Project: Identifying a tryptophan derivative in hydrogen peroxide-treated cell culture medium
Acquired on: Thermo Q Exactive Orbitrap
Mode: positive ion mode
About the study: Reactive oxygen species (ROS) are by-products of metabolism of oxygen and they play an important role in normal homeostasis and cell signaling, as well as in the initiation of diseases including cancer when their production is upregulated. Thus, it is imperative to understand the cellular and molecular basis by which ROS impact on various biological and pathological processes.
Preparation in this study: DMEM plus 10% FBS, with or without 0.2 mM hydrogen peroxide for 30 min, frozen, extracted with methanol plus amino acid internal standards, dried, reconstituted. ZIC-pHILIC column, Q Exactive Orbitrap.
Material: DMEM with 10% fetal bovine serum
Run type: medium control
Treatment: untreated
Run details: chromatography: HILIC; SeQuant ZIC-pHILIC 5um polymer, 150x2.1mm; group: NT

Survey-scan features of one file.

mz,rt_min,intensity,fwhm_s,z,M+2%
192.0587,9.34,1.9e5,12,-,-
137.0596,9.34,9.5e4,13,-,-
385.1357,9.34,8.9e4,16,-,-
183.0385,9.34,8.0e4,15,-,-
164.0701,9.34,5.6e4,15,-,-
191.1107,9.34,5.1e4,14,-,-
75.1004,9.34,4.8e4,77,-,-
107.0493,9.34,4.8e4,14,-,-
191.9622,9.34,4.3e4,9,-,-
172.1521,9.34,3.2e4,35,-,-
277.1789,9.34,3.1e4,71,-,-
89.1079,9.34,2.8e4,46,-,-
252.0349,9.34,2.8e4,23,-,-
183.0780,9.36,2.9e5,17,1,13
393.1677,9.36,2.5e5,15,1,23
203.2224,9.36,2.0e5,115,-,-
192.0606,9.36,1.9e5,17,-,-
212.0395,9.36,1.8e5,20,-,-
170.0920,9.36,1.3e5,15,-,-
373.1811,9.36,1.1e5,9,-,-
249.1201,9.36,8.3e4,19,-,-
175.0575,9.36,8.3e4,11,-,-
302.0800,9.36,7.5e4,22,-,-
220.0362,9.36,7.3e4,15,-,-
166.0640,9.36,7.3e4,38,-,-
192.0863,9.36,7.0e4,12,-,-
256.0805,9.36,6.1e4,14,-,-
403.1950,9.36,6.0e4,15,-,-
109.0651,9.36,5.5e4,15,-,-
566.1967,9.36,5.5e4,14,1,-
197.9359,9.36,5.2e4,11,-,-
137.0726,9.36,4.8e4,12,-,-
206.0806,9.36,4.7e4,15,-,-
132.9646,9.36,4.6e4,26,-,-
192.2524,9.36,4.6e4,11,-,-
576.2241,9.36,4.3e4,7,-,-
211.9256,9.36,4.3e4,14,-,-
101.0713,9.36,3.9e4,20,-,-
212.2621,9.36,3.8e4,14,-,-
407.1053,9.36,3.8e4,17,-,-
172.0964,9.36,3.8e4,17,-,-
103.9558,9.36,3.8e4,16,-,-
177.0869,9.36,3.6e4,27,-,-
138.0543,9.36,3.3e4,15,-,-
190.1010,9.36,2.9e4,13,-,-
320.2418,9.36,2.9e4,16,-,-
186.1848,9.36,2.8e4,17,-,-
127.0760,9.38,2.7e5,15,-,-
121.0649,9.38,2.6e5,15,-,-
250.0500,9.38,2.6e5,31,1,-
363.1537,9.38,2.3e5,11,1,-
156.0740,9.38,2.2e5,12,-,-
98.0781,9.38,1.7e5,13,-,-
136.1044,9.38,1.6e5,9,-,-
218.1014,9.38,1.5e5,15,1,-
101.0697,9.38,1.2e5,11,-,-
260.0574,9.38,1.1e5,17,-,-
103.0546,9.38,7.9e4,15,-,-
144.0961,9.38,7.4e4,16,-,-
261.0536,9.38,7.4e4,23,-,-
426.1496,9.38,6.9e4,16,-,-
123.0689,9.38,5.9e4,7,-,-
409.1753,9.38,5.3e4,10,-,-
227.0475,9.38,5.3e4,20,-,-
288.2019,9.38,4.9e4,19,-,-
229.1538,9.38,4.4e4,14,-,-
354.1600,9.38,3.9e4,16,-,-
129.0916,9.38,3.9e4,10,-,-
338.3406,9.38,3.5e4,59,-,-
411.1279,9.38,3.2e4,12,-,-
449.2193,9.38,3.1e4,26,-,-
149.0231,9.38,3.0e4,27,-,-
147.0761,9.38,2.9e4,13,-,-
370.2089,9.38,2.8e4,16,-,-
220.0701,9.41,2.7e5,12,1,-
198.1389,9.41,2.7e5,7,-,-
344.1329,9.41,2.4e5,16,1,-
134.0811,9.41,2.4e5,13,-,-
212.1507,9.41,2.0e5,15,-,-
165.0925,9.41,1.5e5,13,-,-
286.1026,9.41,1.4e5,22,-,-
173.0812,9.41,1.0e5,16,-,-
401.1007,9.41,7.4e4,16,-,-
199.0859,9.41,6.9e4,10,-,-
298.0472,9.41,6.7e4,12,-,-
243.1079,9.41,4.9e4,20,-,-
181.9909,9.41,4.4e4,15,-,-
363.1830,9.41,4.2e4,16,-,-
182.2591,9.41,3.8e4,12,-,-
218.1531,9.41,3.8e4,35,-,-
233.1340,9.41,3.7e4,10,-,-
181.4018,9.41,3.6e4,13,-,-
208.1371,9.41,3.5e4,13,-,-
91.0296,9.41,3.3e4,78,-,-
354.0423,9.41,3.1e4,10,-,-
376.1419,9.41,3.1e4,10,-,-
135.1168,9.41,2.9e4,22,-,-
315.1573,9.41,2.8e4,25,-,-
84.0449,9.41,2.8e4,9,-,-
198.0370,9.43,1.7e5,12,-,-
260.1960,9.43,6.2e4,20,-,-
285.0686,9.43,6.1e4,23,-,-
366.1148,9.46,1.1e5,14,1,-
247.1280,9.46,9.4e4,11,-,-
248.1249,9.48,1.0e5,11,-,-
162.0890,9.48,9.5e4,15,-,-
193.0943,9.48,7.0e4,32,-,-
146.0810,9.48,5.9e4,15,-,-
302.1351,9.48,4.9e4,11,-,-
146.1649,9.48,4.3e4,55,-,-
466.2268,9.48,3.0e4,22,-,-
156.0764,9.50,1.5e5,17,-,-
212.1516,9.50,1.4e5,9,-,-
205.0831,9.50,8.9e4,14,-,-
222.0964,9.50,7.6e4,17,-,-
186.0757,9.50,7.2e4,17,-,-
165.0674,9.50,6.2e4,60,-,-
248.0261,9.50,4.7e4,23,-,-
138.0549,9.50,4.2e4,12,-,-
127.0727,9.50,4.0e4,65,-,-
145.0134,9.50,3.2e4,30,-,-
301.0461,9.50,3.1e4,21,-,-
194.1171,9.50,2.8e4,44,-,-
284.0345,9.50,2.8e4,23,-,-
197.1643,9.50,2.8e4,18,-,-
204.0861,9.52,3.0e5,14,1,-
244.0784,9.52,2.8e5,14,1,-
245.1253,9.52,1.5e5,12,-,-
208.6356,9.52,4.0e4,14,-,-
81.0453,9.52,3.1e4,23,-,-
103.0329,9.55,5.2e4,18,-,-
73.0767,9.55,3.9e4,5,-,-
246.1224,9.57,1.3e5,14,-,-
160.1330,9.57,7.1e4,14,-,-
202.0705,9.57,3.9e4,11,-,-
162.1492,9.59,9.5e4,12,-,-
175.0860,9.59,5.8e4,18,-,-
233.0625,9.59,5.0e4,14,-,-
373.1062,9.59,3.3e4,15,-,-
371.1122,9.59,3.0e4,11,-,-
166.9798,9.59,2.9e4,50,-,-
125.0379,9.61,1.1e5,122,-,-
233.9140,9.61,8.9e4,41,-,-
165.0877,9.61,8.2e4,26,-,-
235.9121,9.61,8.2e4,30,-,-
372.1093,9.61,5.0e4,12,-,-
259.1163,9.61,3.3e4,21,-,-
128.9536,9.64,2.3e5,14,-,-
148.0966,9.64,1.9e5,16,-,-
144.9502,9.64,3.4e4,34,-,-
345.0872,9.66,1.4e5,11,-,-
124.0412,9.66,9.7e4,31,-,-
277.0885,9.66,8.5e4,15,1,-
575.0904,9.66,8.2e4,15,1,-
141.0294,9.66,6.3e4,18,-,-
574.0936,9.66,5.6e4,14,-,-
136.0618,9.66,5.1e4,78,-,-
137.9837,9.66,5.0e4,23,-,-
149.0265,9.68,3.3e5,4,-,-
344.0902,9.68,1.8e5,13,1,8
220.0631,9.68,1.8e5,13,1,-
141.0508,9.68,1.7e5,21,-,-
350.0871,9.68,1.3e5,14,1,-
122.0065,9.68,8.0e4,18,-,-
120.9725,9.68,3.9e4,15,-,-
224.0700,9.73,5.1e4,14,-,-
166.0135,9.75,3.2e5,6,-,-
328.1051,9.75,3.0e5,14,1,-
269.0388,9.75,2.4e5,11,1,-
212.1496,9.75,1.1e5,7,-,-
291.0205,9.75,7.6e4,11,-,-
598.2098,9.75,5.5e4,15,1,-
274.1865,9.75,3.7e4,15,-,-
173.0205,9.75,3.0e4,10,-,-
203.1020,9.78,1.7e5,12,1,-
204.0993,9.78,1.4e5,11,-,-
134.1176,9.78,8.3e4,48,-,-
597.2126,9.78,8.1e4,14,-,-
139.0501,9.78,6.7e4,25,-,-
98.9846,9.78,6.5e4,14,-,-
596.2158,9.78,3.4e4,15,-,-
323.1028,9.80,2.2e5,11,1,-
228.0143,9.80,1.0e5,15,1,-
215.1749,9.80,3.0e4,15,-,-
167.0937,9.80,2.8e4,11,-,-
322.1057,9.82,1.7e5,11,1,18
201.0154,9.82,7.0e4,12,-,-
149.0601,9.82,4.2e4,13,-,-
286.0524,9.82,3.2e4,13,-,-
377.1399,9.85,3.2e5,11,1,10
175.1074,9.85,1.9e5,15,1,-
212.0390,9.85,1.2e5,22,-,-
399.1219,9.85,1.1e5,11,-,-
375.0495,9.85,9.2e4,12,1,-
375.0620,9.85,8.7e4,11,-,-
244.0297,9.85,8.1e4,13,-,-
180.0441,9.85,8.0e4,55,-,-
369.0450,9.85,6.5e4,9,-,-
300.6442,9.85,6.1e4,52,-,-
148.0425,9.85,5.8e4,12,-,-
270.0748,9.85,5.7e4,12,-,-
421.1038,9.85,4.3e4,9,-,-
171.0636,9.85,4.2e4,12,-,-
147.0763,9.85,4.0e4,15,-,-
131.0161,9.85,4.0e4,12,-,-
225.9904,9.85,3.7e4,15,-,-
406.1883,9.85,3.4e4,31,-,-
391.0270,9.85,2.8e4,11,-,-
210.0166,9.87,3.7e5,15,-,-
167.0526,9.87,3.2e5,13,-,-
167.0502,9.87,3.1e5,13,-,-
245.0259,9.87,1.1e5,13,-,-
194.0485,9.87,8.0e4,12,-,-
213.0151,9.87,4.0e4,11,-,-
213.0942,9.87,3.6e4,8,-,-
305.0919,9.87,3.2e4,12,-,-
268.0066,9.87,3.0e4,16,-,-
229.0485,9.89,1.9e5,13,-,-
165.9361,9.89,1.6e5,13,-,-
187.9877,9.89,1.0e5,8,-,-
353.0676,9.89,9.6e4,11,1,16
188.0803,9.89,9.0e4,5,-,-
130.9665,9.89,6.4e4,124,-,-
224.1122,9.89,5.7e4,13,-,-
189.0341,9.89,3.5e4,11,-,-
189.0316,9.89,3.2e4,13,-,-
117.0678,9.91,2.1e5,18,-,-
250.0087,9.91,4.9e4,15,-,-
243.9918,9.91,3.8e4,13,-,-
397.0440,9.91,3.0e4,11,-,-
197.0890,9.91,3.0e4,12,-,-
166.0926,9.93,3.5e5,8,1,10
155.1541,9.93,1.3e5,24,-,-
406.1308,9.93,7.4e4,11,1,-
164.9818,9.93,2.9e4,11,-,-
203.0521,9.95,3.3e5,25,-,-
97.9918,9.95,3.3e5,49,-,-
156.0766,9.95,2.6e5,36,-,-
220.0939,9.95,2.1e5,12,-,-
97.0401,9.95,1.6e5,10,-,-
277.1279,9.95,1.1e5,19,1,-
160.1077,9.95,8.2e4,15,-,-
205.0944,9.95,5.3e4,14,-,-
136.0757,9.95,3.8e4,18,-,-
109.0814,10.00,8.6e4,10,-,-
107.0747,10.00,5.5e4,11,-,-
105.0743,10.00,4.0e4,39,-,-
127.1231,10.02,7.5e4,15,-,-
139.0501,10.02,5.6e4,26,-,-
80.9485,10.05,1.6e5,13,-,-
82.9455,10.05,4.1e4,15,-,-
214.9419,10.05,2.9e4,16,-,-
163.0712,10.05,2.7e4,15,-,-
275.0859,10.07,1.3e5,10,1,-
326.0813,10.07,3.2e4,10,-,-
202.0680,10.07,3.1e4,13,-,-
148.0967,10.10,1.2e5,12,-,-
274.0888,10.10,1.1e5,10,-,-
212.0374,10.10,9.2e4,6,-,-
117.0661,10.10,8.7e4,12,-,-
256.1140,10.10,7.5e4,10,-,-
234.0965,10.10,3.3e4,10,-,-
231.1098,10.10,3.3e4,12,-,-
130.0499,10.10,3.1e4,29,-,-
320.0733,10.10,2.8e4,9,-,-
264.1069,10.12,9.6e4,17,-,-
182.0327,10.12,7.4e4,33,-,-
101.0173,10.12,5.0e4,13,-,-
235.0934,10.12,3.0e4,12,-,-
287.1279,10.15,1.0e5,10,-,-
162.0759,10.15,6.9e4,12,-,-
148.0603,10.15,4.3e4,25,-,-
184.0298,10.15,3.1e4,32,-,-
183.0861,10.17,2.6e5,13,-,-
177.0875,10.17,5.6e4,10,-,-
129.0547,10.17,3.5e4,13,-,-
386.0910,10.17,2.8e4,12,-,-
233.1061,10.19,1.2e5,16,1,-
212.1492,10.19,8.9e4,13,-,-
304.0858,10.19,8.6e4,11,-,-
90.0555,10.19,8.4e4,17,-,-
290.1338,10.19,4.8e4,13,-,-
391.9597,10.19,4.1e4,18,1,-
200.1124,10.19,3.7e4,13,-,-
237.1130,10.19,3.5e4,16,-,-
287.0591,10.19,3.3e4,11,-,-
199.1801,10.22,2.9e5,32,1,-
274.0914,10.22,6.8e4,13,1,-
291.1307,10.22,6.5e4,13,-,-
132.0656,10.22,3.8e4,23,-,-
165.0755,10.22,3.5e4,11,-,-
310.1124,10.24,2.6e5,11,1,-
292.1018,10.24,5.1e4,13,-,-
169.1333,10.29,3.0e5,14,1,-
156.9838,10.29,1.0e5,37,-,-
313.9823,10.29,8.2e4,19,1,-
247.1393,10.29,6.1e4,14,-,-
668.1250,10.29,6.0e4,13,1,-
252.1435,10.31,8.9e4,13,1,-
667.1280,10.31,7.9e4,15,-,-
334.0669,10.31,7.3e4,13,2,-
333.5687,10.31,5.5e4,13,-,-
666.1311,10.31,5.5e4,15,-,-
198.0101,10.38,1.8e5,44,-,-
211.1437,10.38,1.6e5,14,1,-
183.0983,10.38,1.1e5,16,-,-
344.0403,10.38,6.5e4,18,-,-
183.9956,10.38,2.8e4,28,-,-
342.0434,10.42,3.0e5,24,-,-
332.1459,10.42,9.8e4,12,-,-
174.0871,10.42,6.8e4,21,-,-
196.0063,10.42,4.9e4,31,-,-
266.1224,10.42,3.8e4,12,-,-
552.5578,10.42,3.6e4,10,-,-
158.9808,10.42,3.2e4,29,-,-
180.1592,10.42,2.8e4,24,-,-
311.5475,10.44,8.9e4,14,-,-
716.0240,10.44,4.0e4,29,-,-
418.5523,10.46,7.6e4,14,-,-
606.0607,10.46,4.6e4,12,-,-
313.5448,10.49,6.4e4,15,-,-
97.0288,10.49,6.1e4,14,-,-
288.0854,10.49,4.4e4,11,-,-
416.5554,10.49,3.4e4,9,-,-
363.5520,10.49,2.9e4,7,-,-
168.9604,10.49,2.9e4,28,-,-
141.0667,10.49,2.8e4,17,-,-
497.0587,10.51,1.7e5,17,-,-
501.0525,10.51,1.6e5,17,-,-
395.0464,10.51,1.1e5,17,-,-
450.0467,10.51,9.0e4,12,-,-
337.0505,10.51,7.6e4,14,-,-
557.0511,10.51,7.5e4,15,-,-
503.0492,10.51,7.3e4,14,-,-
723.0508,10.51,7.1e4,15,-,-
365.5490,10.51,7.1e4,14,-,-
658.0645,10.51,6.2e4,12,-,-
200.0071,10.51,6.0e4,32,-,-
420.5496,10.51,5.9e4,12,-,-
720.0178,10.51,4.8e4,22,-,-
821.0693,10.51,4.4e4,12,-,-
609.0551,10.51,4.1e4,12,-,-
388.0787,10.51,3.5e4,6,-,-
444.0556,10.53,3.2e5,20,1,-
551.0602,10.53,2.9e5,18,-,-
285.0460,10.53,2.9e5,21,-,-
721.0534,10.53,2.8e5,18,-,-
448.0498,10.53,2.6e5,18,-,-
391.0522,10.53,2.2e5,18,-,-
550.0616,10.53,2.2e5,14,-,-
499.0557,10.53,1.9e5,17,-,-
873.0714,10.53,1.3e5,14,-,-
875.0684,10.53,1.2e5,14,1,-
88.0641,10.53,1.1e5,24,-,-
607.0592,10.53,1.0e5,14,-,-
817.0735,10.53,8.0e4,7,-,-
230.0459,10.53,5.5e4,10,-,-
495.0614,10.53,5.3e4,14,-,-
823.0653,10.53,5.1e4,12,-,-
117.0678,10.53,4.2e4,7,-,-
393.0492,10.56,2.6e5,15,-,-
283.0490,10.56,2.4e5,18,-,-
316.0551,10.56,2.4e5,16,-,-
284.0792,10.56,2.2e5,21,-,-
287.0430,10.56,2.0e5,21,-,-
339.0475,10.56,1.9e5,17,-,-
194.1283,10.56,1.4e5,14,-,-
318.0522,10.56,1.4e5,9,-,-
442.0584,10.56,1.1e5,15,-,-
419.5506,10.56,9.8e4,14,-,-
194.0093,10.56,8.0e4,32,-,-
367.5458,10.56,6.6e4,5,-,-
871.0750,10.56,5.9e4,14,-,-
518.0381,10.56,5.3e4,11,-,-
86.0969,10.59,3.7e5,8,-,-
182.1899,10.59,2.6e5,33,-,-
180.0861,10.59,1.3e5,22,-,-
71.0377,10.59,1.2e5,15,-,-
105.0905,10.59,7.1e4,22,-,-
662.0592,10.59,5.0e4,14,-,-
258.1683,10.62,3.1e5,13,-,-
573.1575,10.62,1.6e5,6,-,-
104.1268,10.62,1.4e5,15,-,-
605.0624,10.62,1.1e5,12,-,-
98.9830,10.62,8.1e4,11,-,-
90.0611,10.62,6.3e4,8,-,-
98.9845,10.64,3.5e5,10,-,-
258.4099,10.64,3.3e5,16,-,-
258.0508,10.64,2.5e5,13,-,-
401.6383,10.64,2.0e5,10,-,-
258.1629,10.64,1.9e5,15,-,-
304.5853,10.64,1.8e5,5,-,-
530.1894,10.67,2.6e5,6,-,-
166.0260,10.67,2.1e5,12,-,-
318.1286,10.67,1.7e5,19,-,-
445.1621,10.67,1.7e5,13,-,-
140.0104,10.67,1.5e5,12,-,-
166.0622,10.67,1.0e5,13,-,-
78.2678,10.67,7.6e4,12,-,-
305.0837,10.70,3.8e5,13,-,-
